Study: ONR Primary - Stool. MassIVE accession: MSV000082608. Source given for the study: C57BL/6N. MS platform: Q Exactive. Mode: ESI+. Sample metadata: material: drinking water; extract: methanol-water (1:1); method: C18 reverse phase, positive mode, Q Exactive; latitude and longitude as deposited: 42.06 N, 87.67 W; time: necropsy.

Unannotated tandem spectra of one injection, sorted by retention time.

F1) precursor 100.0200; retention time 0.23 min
ms2 = [(95.019,111),(83.014,62),(82.014,1000),(78.009,44),(77.008,605),(59.999,55),(58.998,675),(58.954,55),(56.965,36)]

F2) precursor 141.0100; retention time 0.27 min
ms2 = [(141.007,21),(137.002,64),(136.045,15),(136.001,597),(133.981,20),(132.964,69),(128.019,382),(123.959,30),(123.040,29),(123.014,61),(119.036,18),(119.019,60),(118.991,72),(118.968,13),(118.035,346),(117.990,766),(116.972,16),(110.009,47),(105.003,286),(101.025,51),(100.894,44),(100.024,1000),(99.980,97),(94.974,12),(86.993,154),(84.960,11),(82.014,203),(77.009,11),(76.964,19),(74.097,84),(68.982,80),(59.955,28),(58.998,18),(58.954,368),(56.965,31)]

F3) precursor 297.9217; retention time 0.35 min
ms2 = [(297.920,65),(293.926,22),(292.916,273),(279.861,25),(274.905,1000),(264.917,19),(256.895,439),(238.884,39),(232.929,127),(230.933,39),(228.900,81),(220.875,22),(212.921,30),(204.934,21),(163.085,18),(161.132,18),(158.926,17),(102.970,21),(84.960,107),(69.053,14)]

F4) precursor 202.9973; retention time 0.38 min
ms2 = [(202.997,33),(198.992,66),(197.992,741),(180.982,33),(179.981,696),(175.082,18),(166.001,18),(156.997,384),(154.996,16),(148.991,15),(147.991,276),(145.989,111),(138.986,116),(136.984,68),(133.981,28),(127.979,18),(125.024,14),(124.976,24),(118.035,290),(101.025,34),(100.024,1000),(87.980,12),(82.014,208)]

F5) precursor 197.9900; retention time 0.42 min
ms2 = [(197.991,941),(192.949,162),(180.981,44),(179.981,1000),(174.985,113),(174.939,159),(156.965,33),(152.071,28),(118.035,213),(116.962,35),(115.964,60),(112.842,26),(101.025,29),(100.024,724),(82.014,142),(56.965,40)]

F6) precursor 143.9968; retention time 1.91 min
ms2 = [(125.986,20),(122.019,694),(121.966,427),(120.981,62),(120.024,376),(104.008,11),(103.955,27),(102.970,186),(102.013,31),(97.008,186),(84.960,1000),(78.997,32),(62.929,87),(56.965,17)]

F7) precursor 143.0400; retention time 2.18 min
ms2 = [(143.039,29),(121.027,17),(120.981,52),(120.024,1000),(102.970,146),(102.013,82),(97.008,266),(88.023,23),(84.960,705),(79.018,35),(78.997,58),(60.987,26),(60.958,49)]

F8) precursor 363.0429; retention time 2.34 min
ms2 = [(363.043,542),(353.059,1000),(336.048,75),(335.049,282),(323.056,85),(208.039,359),(184.778,67)]

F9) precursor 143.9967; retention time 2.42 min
ms2 = [(143.997,13),(125.986,13),(122.019,971),(121.966,609),(121.027,21),(120.981,68),(120.024,570),(104.008,23),(103.955,52),(102.970,192),(102.013,45),(97.008,254),(88.023,22),(84.960,1000),(79.018,47),(78.997,51),(71.952,13),(62.929,112),(60.987,29),(60.958,38),(56.965,23)]

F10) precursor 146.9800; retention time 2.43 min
ms2 = [(146.981,37),(130.029,156),(128.951,103),(127.912,17),(124.015,148),(123.964,1000),(123.022,66),(122.019,60),(121.966,16),(120.023,18),(105.954,81),(97.008,71),(88.969,15),(88.953,19),(78.997,19),(64.955,15),(64.928,249),(59.050,27),(55.935,21)]

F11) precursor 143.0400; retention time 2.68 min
ms2 = [(143.039,25),(120.981,41),(120.024,1000),(102.970,103),(102.013,77),(97.008,283),(88.023,102),(84.960,560),(79.018,157),(78.997,58),(70.013,21),(60.987,22),(60.958,91),(56.965,24)]

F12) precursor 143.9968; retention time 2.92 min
ms2 = [(122.019,1000),(121.966,499),(121.027,28),(120.981,41),(120.024,495),(104.008,26),(103.955,44),(102.970,116),(102.013,36),(97.008,224),(88.023,52),(84.960,621),(79.018,93),(78.997,56),(62.929,111),(60.987,21),(60.958,29),(56.965,10)]

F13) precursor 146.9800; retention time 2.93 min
ms2 = [(146.980,24),(130.029,84),(130.008,16),(128.950,56),(124.015,226),(123.964,1000),(123.023,24),(122.019,78),(119.964,13),(105.954,88),(104.908,16),(97.008,30),(93.095,13),(88.952,31),(64.955,21),(64.928,195)]

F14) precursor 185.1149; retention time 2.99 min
ms2 = [(185.115,247),(162.007,87),(143.997,156),(125.986,76),(120.981,62),(102.970,178),(84.960,1000)]

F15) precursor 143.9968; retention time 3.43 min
ms2 = [(122.019,1000),(121.966,518),(121.027,26),(120.981,35),(120.024,460),(104.008,12),(103.955,54),(102.970,105),(102.013,25),(97.008,250),(88.023,135),(84.960,533),(79.018,266),(78.997,45),(70.013,31),(62.929,101),(60.987,21),(60.958,66),(56.965,32)]

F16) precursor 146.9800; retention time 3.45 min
ms2 = [(146.980,29),(130.029,74),(124.015,268),(123.964,1000),(123.023,54),(122.019,69),(121.966,22),(105.954,80),(104.908,17),(102.989,29),(97.008,23),(88.952,17),(64.955,62),(64.928,223)]

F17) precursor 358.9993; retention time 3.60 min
ms2 = [(358.999,452),(353.228,27),(239.845,30),(235.920,112),(206.038,42),(205.046,48),(204.044,1000),(187.952,132),(158.927,35),(124.087,367),(103.923,26),(67.042,23)]

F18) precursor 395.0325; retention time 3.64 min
ms2 = [(386.056,47),(385.049,1000),(370.025,172),(368.037,71),(367.038,828),(355.044,169),(217.265,37)]

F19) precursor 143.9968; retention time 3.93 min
ms2 = [(122.019,1000),(121.966,555),(121.027,28),(120.981,33),(120.024,398),(104.009,14),(103.955,44),(102.970,82),(102.013,31),(97.008,193),(88.023,148),(84.960,467),(79.018,331),(78.997,41),(70.013,42),(62.929,108),(60.987,20),(60.958,73),(56.965,30)]

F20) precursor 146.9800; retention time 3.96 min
ms2 = [(146.980,25),(142.025,25),(130.029,65),(124.015,271),(123.964,1000),(123.023,39),(122.019,69),(119.086,19),(105.963,19),(105.954,70),(97.007,21),(69.967,14),(64.955,34),(64.928,222),(54.058,12)]

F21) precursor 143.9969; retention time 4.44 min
ms2 = [(122.019,1000),(121.966,641),(121.027,11),(120.981,29),(120.024,319),(104.009,27),(103.955,62),(102.970,70),(102.013,12),(97.008,185),(88.023,153),(84.960,395),(79.018,314),(78.997,42),(70.013,47),(62.929,117),(60.987,11),(60.958,74),(56.965,43)]

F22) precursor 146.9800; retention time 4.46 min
ms2 = [(146.980,51),(142.025,16),(130.029,24),(124.015,215),(123.964,1000),(123.023,20),(122.019,29),(105.954,92),(99.896,13),(97.008,21),(64.955,59),(64.928,224)]

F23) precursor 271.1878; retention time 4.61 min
ms2 = [(271.188,1000),(224.939,138),(206.928,128),(170.816,59),(156.870,62),(96.085,59)]

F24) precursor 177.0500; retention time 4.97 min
ms2 = [(149.023,1000),(136.087,82),(119.049,256),(87.926,55),(82.979,57)]

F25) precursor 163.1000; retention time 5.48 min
ms2 = [(163.098,993),(140.972,147),(140.030,319),(139.982,397),(131.974,176),(122.071,57),(121.958,71),(118.035,450),(116.966,212),(113.964,330),(107.086,42),(105.033,69),(100.024,1000),(93.069,47),(89.121,33),(82.014,203),(80.945,61),(72.937,96)]

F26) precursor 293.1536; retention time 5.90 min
ms2 = [(265.132,326),(247.122,1000),(229.111,393),(120.911,43),(105.059,36),(70.889,34),(56.965,70)]

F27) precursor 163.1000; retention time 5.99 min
ms2 = [(163.098,1000),(140.972,97),(140.030,147),(139.982,155),(136.087,34),(131.974,42),(123.079,44),(122.072,37),(121.957,27),(118.035,353),(116.966,39),(113.964,190),(109.054,22),(107.085,30),(100.024,862),(93.070,29),(82.014,175),(72.937,34)]

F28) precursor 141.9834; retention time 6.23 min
ms2 = [(141.983,23),(131.975,37),(120.024,237),(118.967,1000),(116.972,25),(113.964,107),(100.957,73),(97.008,37),(90.948,46),(88.023,417),(83.086,25),(79.018,860),(75.100,120),(72.937,214),(70.013,102),(60.958,267),(60.045,43),(59.962,49),(59.931,200),(58.961,161),(58.929,19),(56.965,152),(56.943,38)]

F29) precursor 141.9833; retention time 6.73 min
ms2 = [(120.024,102),(118.967,871),(113.964,79),(101.950,25),(90.948,46),(88.023,498),(79.018,1000),(75.100,49),(74.097,24),(72.937,164),(70.013,165),(60.958,226),(60.045,16),(59.931,151),(59.061,21),(58.961,117),(56.965,126),(56.943,34),(55.055,23)]

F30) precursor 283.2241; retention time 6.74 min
ms2 = [(283.225,1000),(243.137,80),(62.997,40)]

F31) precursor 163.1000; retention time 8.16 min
ms2 = [(163.098,1000),(154.990,18),(147.092,13),(146.071,23),(140.973,22),(136.087,25),(135.092,14),(133.953,15),(131.974,238),(123.091,21),(123.079,67),(122.071,91),(121.076,12),(118.035,18),(117.990,10),(115.942,17),(113.964,488),(112.967,20),(107.086,12),(105.033,27),(100.024,73),(95.060,13),(90.948,84),(89.940,10),(82.029,11),(72.937,196),(71.929,23),(61.031,9),(55.935,14)]

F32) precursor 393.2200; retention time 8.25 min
ms2 = [(347.187,328),(331.699,31),(330.182,86),(329.177,1000),(327.160,163),(325.148,31),(311.166,183),(309.149,281),(308.139,32),(307.135,122),(297.733,33),(241.272,35),(218.081,35),(104.055,27),(90.867,28),(63.095,25),(58.994,26),(55.984,22)]

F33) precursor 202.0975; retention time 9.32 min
ms2 = [(163.098,16),(154.990,106),(131.974,419),(113.964,1000),(112.967,23),(90.948,37),(72.937,92)]

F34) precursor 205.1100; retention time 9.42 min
ms2 = [(205.109,58),(164.082,15),(163.098,30),(154.990,76),(133.954,11),(131.974,438),(113.964,1000),(90.948,48),(72.937,101)]

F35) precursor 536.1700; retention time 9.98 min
ms2 = [(503.109,21),(494.934,15),(450.376,16),(416.039,21),(415.036,92),(373.754,14),(359.028,91),(344.977,122),(300.062,152),(299.061,1000),(283.029,65),(281.050,122),(265.020,15),(239.095,96),(225.042,81),(223.064,68),(221.086,24),(167.055,465),(149.045,146),(101.027,13),(91.057,265),(73.047,126)]

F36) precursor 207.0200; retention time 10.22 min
ms2 = [(184.001,100),(165.991,62),(165.113,23),(156.991,50),(133.975,332),(116.972,57),(115.964,1000)]

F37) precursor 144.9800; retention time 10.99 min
ms2 = [(144.982,42),(121.966,1000),(120.965,34),(103.955,114),(62.929,232)]

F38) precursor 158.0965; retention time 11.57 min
ms2 = [(158.096,1000),(135.981,27),(135.969,29),(117.960,105),(115.964,25),(102.091,129),(57.070,25)]

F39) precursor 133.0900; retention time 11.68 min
ms2 = [(117.959,51),(110.060,35),(106.065,29),(99.006,46),(98.007,298),(93.045,37),(90.001,32),(89.060,1000),(89.002,405),(88.004,28)]

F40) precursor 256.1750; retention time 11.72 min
ms2 = [(229.109,315),(215.093,923),(214.108,1000),(213.115,239),(205.956,270),(178.163,277),(174.078,435),(174.065,330),(173.082,261),(172.087,254),(169.018,208),(55.004,176)]

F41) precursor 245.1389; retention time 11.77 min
ms2 = [(245.142,1000),(228.150,44),(228.114,148),(204.150,56),(204.126,67),(204.111,83),(204.074,156),(203.129,261),(203.092,49),(202.133,58),(200.118,89),(199.124,60),(188.081,52),(187.123,123),(187.098,322),(186.103,200),(186.064,57),(184.888,79),(164.082,52),(163.098,293),(163.086,148),(162.993,68),(162.102,159),(160.086,45),(149.082,42),(149.071,52),(148.087,54),(145.076,57),(136.087,91),(124.087,162),(109.076,57),(95.060,61),(90.977,84),(83.060,44),(59.061,71),(56.050,40)]

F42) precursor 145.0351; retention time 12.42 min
ms2 = [(126.955,30),(122.019,1000),(121.966,323),(120.981,19),(120.023,17),(104.009,27),(103.956,30),(102.970,45),(97.007,83),(84.960,289),(78.997,18),(62.929,70)]
